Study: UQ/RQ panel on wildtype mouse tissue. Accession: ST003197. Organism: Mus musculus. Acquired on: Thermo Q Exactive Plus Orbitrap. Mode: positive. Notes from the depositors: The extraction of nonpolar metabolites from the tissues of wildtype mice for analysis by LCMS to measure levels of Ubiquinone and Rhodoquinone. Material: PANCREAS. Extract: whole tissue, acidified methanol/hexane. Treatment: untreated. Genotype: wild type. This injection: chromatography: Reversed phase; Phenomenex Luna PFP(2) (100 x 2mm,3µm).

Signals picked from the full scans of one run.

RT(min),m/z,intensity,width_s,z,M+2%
0.84,884.595,7.1e4,2,1,-
0.85,840.571,2.6e5,52,1,12
0.88,796.547,2.1e5,2,1,14
0.89,768.539,9.8e5,1,1,14
0.89,751.512,2.7e5,1,-,-
0.89,773.494,1.9e5,2,1,-
0.89,752.516,3.8e5,2,1,9
0.92,708.490,3.8e5,2,1,10
0.92,814.664,7.6e4,26,-,-
0.93,790.545,5.0e5,9,-,-
0.94,664.463,4.8e5,2,1,10
0.95,790.567,4.8e5,2,-,-
0.97,620.438,5.1e5,2,1,8
1.06,813.548,7.4e4,64,-,-
1.06,784.603,6.3e4,35,1,-
1.20,812.525,1.4e5,2,-,-
1.23,812.526,1.5e5,3,-,-
1.35,812.526,1.4e5,10,-,-
1.55,812.525,1.4e5,42,-,-
1.66,813.533,5.3e4,2,-,-
1.67,856.596,5.4e4,7,-,-
1.72,813.682,4.6e4,2,-,-
1.74,813.698,4.3e4,1,-,-
1.77,874.483,5.2e4,14,-,-
2.02,814.664,7.5e4,103,-,-
2.15,813.681,5.5e4,57,-,-
2.20,812.525,1.3e5,24,-,-
2.26,813.548,6.4e4,57,-,-
2.29,839.563,5.8e4,1,-,-
2.45,813.531,4.9e4,1,-,-
2.51,839.563,5.0e4,2,-,-
2.54,839.537,5.7e4,5,-,-
2.58,812.524,1.2e5,2,-,-
2.60,862.642,4.9e4,4,1,25
2.61,812.547,1.2e5,4,-,-
2.63,839.563,5.5e4,5,-,-
2.65,839.537,5.4e4,1,-,-
2.68,812.525,1.3e5,11,-,-
2.68,839.539,5.8e4,2,-,-
2.71,839.562,5.3e4,2,-,-
2.71,813.548,6.5e4,15,-,-
2.72,839.538,6.0e4,4,-,-
2.79,839.563,5.8e4,1,-,-
2.83,839.564,5.6e4,2,-,-
2.86,839.564,5.5e4,3,-,-
2.87,812.525,1.3e5,2,-,-
2.90,812.525,1.3e5,3,-,-
2.91,813.681,5.0e4,15,-,-
2.93,839.537,6.1e4,7,-,-
2.94,839.563,5.4e4,13,-,-
2.98,812.525,1.2e5,2,-,-
3.18,839.535,5.6e4,3,-,-
3.62,766.539,1.1e5,36,1,-
3.79,700.573,1.8e5,7,1,19
3.79,682.566,6.0e4,7,1,16
3.84,736.485,4.4e4,15,-,-
3.88,790.567,5.8e5,6,-,-
3.88,605.549,1.1e5,207,-,-
3.91,782.570,1.7e5,13,1,-
3.91,784.604,1.4e5,14,-,-
3.91,756.562,5.9e4,6,1,-
3.92,810.601,5.3e5,13,1,-
3.92,606.552,4.7e4,207,-,-
3.93,651.534,2.0e5,94,-,-
3.95,792.556,2.4e5,14,1,-
3.95,720.605,6.1e4,9,-,-
3.96,836.544,2.4e6,85,1,15
3.96,625.518,5.2e4,20,1,-
3.96,712.489,4.9e4,9,1,-
3.97,746.609,2.5e5,12,1,-
3.97,768.558,1.4e5,11,1,-
3.97,774.609,1.4e5,15,1,-
3.97,652.538,1.0e5,38,1,-
3.97,813.675,8.8e4,18,-,-
3.97,785.611,6.3e4,12,-,-
3.97,621.494,5.9e4,6,1,-
3.97,603.536,5.4e4,25,1,-
3.98,760.587,2.0e6,16,-,-
3.98,762.502,9.2e5,6,1,16
3.98,834.612,8.7e4,14,1,-
3.99,788.620,5.6e6,14,1,11
3.99,762.604,1.4e6,18,1,10
3.99,734.571,8.1e5,16,1,-
3.99,736.591,9.4e4,11,-,-
4.00,688.502,7.8e4,14,-,-
4.00,720.593,5.8e4,4,-,-
4.00,756.574,5.4e4,8,1,-
4.01,761.590,9.1e5,16,-,-
4.01,928.775,8.3e4,12,1,20
4.01,770.502,7.6e4,8,1,-
4.01,802.639,5.4e4,15,-,-
4.01,808.590,5.3e4,17,-,-
4.01,776.567,4.7e4,13,1,40
4.02,816.653,3.8e5,13,1,-
4.02,758.607,3.3e5,16,1,-
4.02,786.608,3.1e5,15,1,-
4.02,814.648,2.4e5,13,1,-
4.02,842.682,1.1e5,11,1,-
4.02,772.637,5.9e4,14,1,-
4.02,731.589,5.8e4,15,-,-
